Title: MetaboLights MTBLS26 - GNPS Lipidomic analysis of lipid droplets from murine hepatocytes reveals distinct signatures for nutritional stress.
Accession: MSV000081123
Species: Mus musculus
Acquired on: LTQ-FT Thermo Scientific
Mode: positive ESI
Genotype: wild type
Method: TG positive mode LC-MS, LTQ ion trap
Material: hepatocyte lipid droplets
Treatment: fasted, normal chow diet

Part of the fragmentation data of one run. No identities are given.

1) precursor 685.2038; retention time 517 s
strong (>30%): 429.022 430.080
medium (5-30%): 341.008 342.114 355.167 356.104 411.448 439.346 548.746 616.512 638.845 667.229
weak (<5%): 267.023 467.414

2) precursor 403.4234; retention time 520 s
strong (>30%): 334.763
medium (5-30%): 190.042 241.087 267.005 306.871 328.972 361.013 385.186 397.250
weak (<5%): 151.132 319.322 342.912 359.131 367.220

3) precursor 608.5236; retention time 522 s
strong (>30%): 472.749 539.815 540.654 573.458 591.373
medium (5-30%): 308.987 335.104 337.263 457.777 548.170 550.325 561.909 574.038 590.555

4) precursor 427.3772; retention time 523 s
strong (>30%): 129.032 268.902 287.011
medium (5-30%): 314.946 358.777 359.781 409.347
weak (<5%): 147.095 185.111 283.169 290.982 380.916

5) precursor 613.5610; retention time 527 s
strong (>30%): 355.979 357.020 358.025 544.792
medium (5-30%): 266.991 267.956 269.195 282.111 283.265 355.079 477.135 546.081 596.405
weak (<5%): 341.316

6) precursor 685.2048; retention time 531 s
strong (>30%): 341.120 428.948 430.004
medium (5-30%): 342.039 355.130 356.084 411.325 616.867 667.263
weak (<5%): 282.017 490.286 548.579 577.361 616.356

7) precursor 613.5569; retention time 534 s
strong (>30%): 355.136 356.013 357.066 358.126
medium (5-30%): 267.025 282.177 372.037 452.522 476.913 486.769 544.758 545.719 578.545 595.578

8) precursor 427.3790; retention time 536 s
strong (>30%): 129.139 268.871 287.040
medium (5-30%): 358.858 409.325
weak (<5%): 140.867 147.188 251.254 290.934 315.307 359.957

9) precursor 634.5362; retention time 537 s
strong (>30%): 566.492 617.547
medium (5-30%): 365.312 428.499 530.862 565.720 599.358
weak (<5%): 313.273 337.321 491.091 504.953

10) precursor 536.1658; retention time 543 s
strong (>30%): 281.004 502.833 518.763
weak (<5%): 298.719 467.792

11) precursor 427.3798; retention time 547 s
strong (>30%): 129.038 268.978 287.031
medium (5-30%): 111.065 268.266 291.060 300.950 358.760 408.989
weak (<5%): 140.928 147.042 251.146 380.863

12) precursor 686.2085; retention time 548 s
strong (>30%): 429.032 429.971 430.991
medium (5-30%): 268.007 341.072 342.048 343.124 355.053 356.085 357.112 412.362 549.840 617.924
weak (<5%): 207.193
